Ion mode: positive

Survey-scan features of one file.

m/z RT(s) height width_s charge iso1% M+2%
470.761 188 1.6e4 2 2 48 -
506.519 188 8.0e3 2 - - -
674.687 188 3.8e3 2 3 120 -
272.933 188 9.2e3 5 - - -
282.907 188 3.8e3 3 - - -
273.166 189 1.9e4 3 1 12 -
524.630 189 4.4e3 2 3 80 -
713.687 189 1.5e4 2 3 116 -
403.596 189 3.4e3 2 3 76 -
604.890 189 3.1e3 2 2 62 -
934.661 189 3.0e3 2 - - -
229.139 189 1.4e4 3 1 13 -
713.425 189 5.6e3 2 - - -
545.256 189 4.0e3 2 - - -
779.058 189 3.1e3 3 3 90 -
726.673 189 2.8e3 3 - - -
229.142 190 1.5e4 6 1 12 -
622.327 190 7.8e3 3 - - -
217.107 190 6.8e3 3 - - -
621.925 190 5.1e3 2 1 24 -
299.152 190 4.7e3 2 2 37 -
518.604 190 4.3e3 3 3 62 -
173.081 190 3.1e3 3 - - -
622.125 190 8.4e3 2 - - -
840.442 190 6.7e3 2 1 39 -
260.185 190 6.7e3 2 - - -
439.699 190 5.5e3 2 2 41 -
622.527 190 4.7e3 3 - - -
518.775 190 3.8e3 3 - - -
383.168 190 1.0e4 3 1 17 -
777.410 190 4.1e3 3 2 73 -
616.310 190 3.0e3 2 - - -
358.713 190 3.4e3 3 - - -
241.105 191 7.5e3 2 - - -
863.807 191 5.3e3 3 - - -
863.409 191 5.2e3 2 1 30 -
864.008 191 3.6e3 3 - - -
477.306 191 2.9e3 2 2 55 -
837.596 192 6.2e3 3 - - -
863.614 192 5.8e3 3 - - -
274.965 192 3.0e3 6 - - -
837.997 192 2.0e4 2 - - -
837.795 192 1.7e4 3 1 18 -
838.198 192 1.6e4 2 - - -
838.399 192 1.1e4 2 - - -
838.600 192 7.1e3 3 - - -
845.589 192 4.9e3 2 - - -
845.787 192 4.1e3 3 - - -
272.933 192 9.5e3 3 - - -
837.604 192 7.7e3 3 - - -
845.387 192 4.4e3 3 - - -
236.999 193 3.2e3 19 - - -
272.936 193 9.3e3 15 - - -
271.117 193 6.8e3 3 - - -
279.092 193 7.1e3 8 - - -
231.907 194 5.4e3 8 - - -
188.069 194 3.3e3 4 - - -
274.968 194 3.2e3 9 - - -
450.708 194 8.9e3 2 2 49 -
878.424 194 6.9e3 2 1 48 14
282.907 194 3.9e3 7 - - -
576.321 194 7.6e3 2 - - -
118.066 194 5.9e3 3 - - -
576.070 194 5.3e3 2 2 95 -
239.966 195 1.0e4 39 - - -
843.408 195 5.5e3 2 - - -
843.607 195 5.0e3 2 - - -
843.207 195 4.8e3 2 - - -
843.810 195 3.4e3 2 - - -
817.797 195 1.7e4 2 - - -
817.595 195 1.5e4 3 1 17 -
817.397 195 7.6e3 2 1 70 -
825.387 195 4.2e3 3 - - -
825.185 195 3.5e3 3 - - -
817.999 196 1.5e4 2 - - -
818.198 196 9.6e3 2 - - -
339.048 196 5.6e3 2 1 23 -
622.348 196 4.0e3 2 2 63 -
450.039 196 4.0e3 2 - - -
259.203 196 1.3e4 2 1 14 -
203.063 196 8.0e3 4 - - -
118.122 197 6.1e3 4 - - -
553.780 197 1.0e4 3 2 36 -
553.530 197 8.7e3 3 2 70 -
737.703 197 4.8e3 3 3 115 -
315.079 198 4.6e3 3 - - -
742.325 199 6.9e3 2 - - -
742.074 199 6.4e3 3 2 74 -
594.064 199 4.9e3 3 - - -
274.965 199 2.9e3 2 - - -
732.837 199 1.5e4 2 1 11 -
732.590 199 1.4e4 2 2 72 -
976.115 199 1.2e4 3 3 165 -
732.338 199 9.2e3 3 1 56 -
285.131 199 7.1e3 2 - - -
593.861 199 4.3e3 3 - - -
741.823 199 4.1e3 3 1 64 -
738.083 199 3.2e3 2 2 85 -
593.664 199 3.0e3 3 - - -
185.115 200 1.3e4 2 - - -
651.132 200 8.4e3 3 - - -
369.146 200 4.7e3 2 - - -
594.262 200 3.5e3 2 - - -
247.086 200 3.4e3 3 - - -
769.245 200 2.1e4 3 - - -
705.226 200 1.9e4 3 - - -
705.396 200 1.2e4 2 - - -
846.168 200 1.0e4 4 - - -
239.969 200 9.7e3 3 - - -
987.728 200 8.0e3 3 - - -
987.477 200 7.6e3 2 2 91 -
940.183 200 4.9e3 6 - - -
988.229 200 4.6e3 2 - - -
165.046 200 4.2e3 201 - - -
987.225 200 3.5e3 2 - - -
712.081 200 2.8e3 3 - - -
846.067 200 1.3e4 4 - - -
939.850 200 7.2e3 4 - - -
846.270 200 7.1e3 4 - - -
939.736 200 5.8e3 4 - - -
705.559 200 4.8e3 3 - - -
651.287 200 3.4e3 4 - - -
907.027 200 3.2e3 2 - - -
769.336 201 1.7e4 3 - - -
939.628 201 3.9e3 4 3 186 -
766.858 201 2.8e3 2 - - -
858.411 201 6.2e3 2 - - -
858.611 201 5.4e3 2 - - -
858.211 201 4.4e3 2 1 29 -
715.344 201 4.0e3 3 3 111 -
830.677 201 2.9e3 3 - - -
239.966 201 9.4e3 5 - - -
650.976 201 7.8e3 5 - - -
746.527 201 6.3e3 2 - - -
895.825 201 5.4e3 2 - - -
895.422 201 5.0e3 2 1 23 -
715.510 201 4.9e3 2 3 69 -
858.811 201 4.2e3 2 - - -
746.853 201 3.6e3 3 - - -
858.007 201 3.0e3 2 1 71 -
833.001 201 2.1e4 2 - - -
832.599 201 1.9e4 3 - - -
240.150 201 1.7e4 2 - - -
832.398 201 9.5e3 2 - - -
833.402 201 8.3e3 2 - - -
940.072 201 6.0e3 7 - - -
895.622 201 5.6e3 3 - - -
840.391 201 5.1e3 3 - - -
746.356 201 4.4e3 3 3 118 -
896.024 201 3.8e3 2 - - -
840.189 201 3.5e3 3 - - -
896.223 201 2.8e3 2 - - -
840.791 201 2.8e3 2 - - -
694.169 202 1.6e4 2 - - -
536.281 202 1.5e4 2 2 56 -
870.410 202 1.5e4 2 - - -
833.202 202 1.3e4 3 - - -
693.999 202 1.3e4 3 3 101 -
694.501 202 9.8e3 2 - - -
869.610 202 8.8e3 3 - - -
693.835 202 5.8e3 3 1 56 -
877.802 202 5.5e3 2 - - -
840.588 202 4.3e3 3 - - -
700.493 202 4.1e3 2 - - -
703.268 202 3.4e3 2 - - -
700.329 202 2.9e3 2 3 103 -
870.209 202 1.9e4 3 - - -
869.810 202 1.8e4 2 1 22 -
725.179 202 1.7e4 3 3 73 -
725.014 202 1.6e4 2 3 94 -
870.615 202 7.9e3 3 - - -
724.848 202 5.9e3 3 1 54 -
877.597 202 4.6e3 3 - - -
877.405 202 4.3e3 3 - - -
878.001 202 3.7e3 2 - - -
731.331 202 3.4e3 2 3 113 -
690.618 202 2.9e3 2 3 94 -
942.395 202 1.0e4 2 2 77 -
594.547 202 8.0e3 3 2 38 -
594.297 202 6.3e3 3 2 95 -
877.608 202 5.2e3 2 - - -
792.064 202 2.9e3 2 3 157 -
274.968 202 2.8e3 3 - - -
641.246 203 4.8e3 3 3 94 -
341.133 203 3.3e3 3 - - -
727.163 204 1.1e4 2 - - -
726.665 204 7.7e3 3 1 42 -
968.880 204 4.8e3 2 - - -
736.398 204 4.3e3 2 - - -
736.654 204 3.5e3 3 - - -
726.914 204 1.2e4 3 2 48 -
819.691 204 1.0e4 2 2 59 -
655.956 204 9.7e3 2 - - -
656.156 204 9.1e3 2 - - -
819.440 204 6.1e3 3 2 145 -
656.357 204 6.1e3 2 - - -
231.910 204 5.6e3 5 - - -
655.755 204 5.0e3 2 1 28 -
733.916 204 4.0e3 2 - - -
969.212 204 3.1e3 2 - - -
663.542 204 2.9e3 2 - - -
784.813 204 5.8e3 2 - - -
654.012 204 5.5e3 2 3 84 -
654.181 204 5.4e3 2 - - -
784.613 204 4.9e3 2 - - -
785.011 204 3.8e3 3 - - -
744.423 205 9.5e3 2 2 136 -
272.933 205 8.8e3 5 - - -
185.022 205 7.7e3 44 - - -
754.408 205 4.6e3 2 - - -
603.531 205 4.0e3 3 - - -
603.731 205 3.1e3 2 - - -
753.903 205 3.1e3 2 - - -
733.662 205 2.8e3 2 - - -
744.673 205 1.6e4 2 2 47 -
754.160 205 4.4e3 3 2 53 -
992.224 205 3.4e3 2 3 149 -
751.675 205 3.2e3 2 2 62 -
203.063 206 9.8e3 3 - - -
772.199 206 6.3e3 2 - - -
772.402 206 4.7e3 3 - - -
614.578 206 3.8e3 2 - - -
964.742 206 3.5e3 2 2 76 -
772.603 206 3.1e3 2 - - -
614.326 206 2.9e3 2 2 104 -
772.001 206 4.9e3 2 - - -
842.599 206 1.2e4 2 - - -
805.388 206 1.0e4 2 - - -
842.400 206 1.0e4 2 1 19 -
842.801 206 9.1e3 2 - - -
805.588 206 8.6e3 2 - - -
805.188 206 8.5e3 2 1 22 -
805.792 206 7.1e3 2 - - -
842.200 206 4.3e3 2 - - -
804.984 206 4.2e3 2 1 78 -
279.092 207 7.4e3 11 - - -
842.998 207 6.6e3 2 - - -
843.202 207 4.0e3 2 - - -
759.396 207 4.3e3 2 - - -
632.832 207 4.1e3 3 - - -
759.589 207 3.6e3 2 - - -
759.195 207 5.3e3 2 - - -
758.995 207 5.1e3 3 - - -
632.664 207 4.1e3 3 3 86 -
282.903 207 3.7e3 10 - - -
752.903 207 3.0e3 2 2 101 -
775.716 208 5.4e3 2 - - -
231.907 209 5.6e3 3 - - -
563.319 209 5.0e3 2 - - -
562.916 209 4.5e3 2 - - -
835.307 209 3.4e3 2 - - -
469.264 209 3.1e3 1 3 114 -
219.896 209 2.8e3 3 - - -
775.500 209 9.7e3 3 - - -
834.999 209 7.5e3 4 - - -
563.120 209 6.1e3 3 - - -
835.151 209 5.9e3 4 - - -
904.499 209 5.2e3 3 - - -
724.002 209 5.2e3 3 - - -
469.431 209 3.7e3 2 3 46 -
229.139 209 3.7e3 5 - - -
563.519 209 2.9e3 2 - - -
304.247 209 1.1e4 2 1 18 -
844.009 209 6.2e3 2 - - -
904.663 209 5.7e3 4 - - -
844.211 209 5.1e3 2 - - -
843.809 209 4.8e3 2 1 27 -
703.344 209 4.7e3 2 2 63 -
881.221 210 5.8e3 3 - - -
904.256 210 5.5e3 3 - - -
881.422 210 5.4e3 3 - - -
881.024 210 4.8e3 3 - - -
734.362 210 4.5e3 2 3 120 -
844.413 210 4.1e3 2 - - -
229.143 210 3.5e3 5 - - -
753.720 210 3.4e3 3 - - -
239.966 210 9.6e3 5 - - -
734.521 210 6.2e3 3 3 68 -
734.352 210 4.5e3 3 3 122 -
610.574 210 4.4e3 3 2 42 -
610.326 210 3.5e3 2 2 85 -
813.425 210 3.5e3 2 3 130 -
903.861 210 3.0e3 3 - - -
331.210 210 8.8e3 4 1 19 -
678.688 210 3.7e3 2 - - -
98.984 211 5.0e3 3 - - -
183.079 211 3.3e3 2 - - -
316.056 211 1.5e4 1 - - -
318.879 211 1.1e4 1 - - -
280.098 211 7.5e3 1 - - -
231.910 211 7.0e3 6 - - -
100.113 211 3.8e3 2 - - -
646.345 211 1.6e4 2 - - -
272.933 211 9.7e3 3 - - -
860.783 211 6.5e3 3 3 152 -
167.549 211 3.1e3 85 - - -
655.328 211 3.0e3 3 2 103 -
646.093 212 2.0e4 2 - - -
645.843 212 1.2e4 2 1 27 -
646.594 212 7.5e3 3 - - -
655.583 212 3.3e3 2 2 53 -
873.769 212 2.8e3 3 3 92 -
710.985 212 2.8e3 3 - - -
710.785 212 4.0e3 2 - - -
710.582 212 3.3e3 2 - - -
274.965 212 2.7e3 4 - - -
697.538 213 4.7e3 2 - - -
620.256 213 4.1e3 2 2 67 -
697.703 213 3.4e3 3 - - -
171.150 213 1.6e4 3 1 9 -
199.188 213 3.8e3 179 - - -
712.048 213 1.4e4 2 3 114 -
679.171 214 4.1e3 2 - - -
686.361 214 3.2e3 2 - - -
678.572 214 1.2e4 2 - - -
678.773 214 1.1e4 2 - - -
847.963 214 9.8e3 2 2 69 -
848.212 214 9.7e3 2 - - -
678.973 214 7.9e3 2 - - -
678.371 214 6.2e3 2 - - -
847.710 214 5.2e3 2 1 62 -
816.596 214 3.6e3 2 - - -
816.403 214 3.4e3 3 - - -
648.767 214 3.1e3 3 2 64 -
686.162 214 2.9e3 2 - - -
854.010 214 3.2e3 2 - - -
853.811 214 3.1e3 3 - - -
853.609 214 2.8e3 2 - - -
282.903 214 3.9e3 3 - - -
703.576 215 3.5e3 6 - - -
209.202 215 3.0e3 3 - - -
695.881 216 5.9e3 2 2 72 -
970.428 216 3.2e3 2 2 77 -
272.936 216 9.5e3 18 - - -
274.965 216 2.8e3 2 - - -
239.966 217 1.0e4 40 1 16 -
825.449 217 3.1e3 3 - - -
217.104 217 7.1e3 3 - - -
236.168 217 6.8e3 4 - - -
149.061 217 1.8e4 2 1 10 -
234.081 217 1.4e4 1 - - -
279.092 217 6.9e3 2 1 21 -
231.907 217 6.2e3 11 - - -
295.049 217 5.8e3 2 - - -
199.131 217 5.7e3 1 - - -
274.968 218 3.1e3 8 - - -
861.425 218 6.4e3 3 3 136 -
646.576 218 2.0e4 2 2 45 -
646.324 218 1.4e4 3 2 104 -
656.060 218 2.8e3 2 2 51 -
126.988 219 3.4e3 2 - - -
236.999 219 3.3e3 31 - - -
312.153 219 3.2e3 3 - - -
788.937 219 3.4e3 2 - - -
736.647 219 2.9e3 2 - - -
768.423 219 8.8e3 3 - - -
921.902 219 8.2e3 3 - - -
922.106 219 6.6e3 3 - - -
768.756 219 5.5e3 3 - - -
724.393 219 3.9e3 3 2 51 -
331.205 219 3.8e3 2 - - -
789.180 219 3.6e3 2 - - -
768.088 219 2.9e3 3 1 57 -
768.254 219 5.9e3 3 3 104 -
921.702 219 5.2e3 3 1 27 -
922.302 219 4.7e3 3 - - -
703.573 220 3.7e3 12 - - -
885.278 221 4.5e3 3 - - -
737.406 221 1.5e4 2 - - -
884.682 221 1.5e4 2 1 9 -
884.877 221 1.3e4 3 - - -
737.231 221 1.2e4 2 3 102 -
884.478 221 1.1e4 2 1 26 -
885.081 221 1.0e4 3 - - -
737.735 221 8.8e3 3 - - -
737.068 221 5.3e3 3 - - -
884.278 221 5.0e3 2 - - -
892.272 221 2.9e3 2 - - -
892.465 221 2.8e3 3 - - -
743.728 221 3.0e3 3 - - -
547.780 222 3.6e3 2 2 49 -
282.903 222 3.7e3 7 - - -
274.965 222 3.0e3 2 - - -
282.907 223 3.9e3 7 - - -
814.637 224 2.8e3 2 - - -
660.227 224 3.1e3 2 - - -
660.366 224 3.0e3 2 - - -
279.096 224 7.0e3 8 - - -
752.661 224 3.7e3 3 2 62 -
231.910 225 6.0e3 2 - - -
337.229 225 1.5e4 2 1 21 -
326.087 226 8.4e3 2 1 19 30
264.121 226 5.9e3 3 - - -
837.453 226 4.6e3 3 - - -
837.650 226 3.8e3 2 - - -
837.250 226 3.5e3 3 - - -
853.058 226 5.1e3 2 1 81 -
694.318 226 4.8e3 2 - - -
861.252 226 4.5e3 2 - - -
711.384 226 4.4e3 3 3 65 -
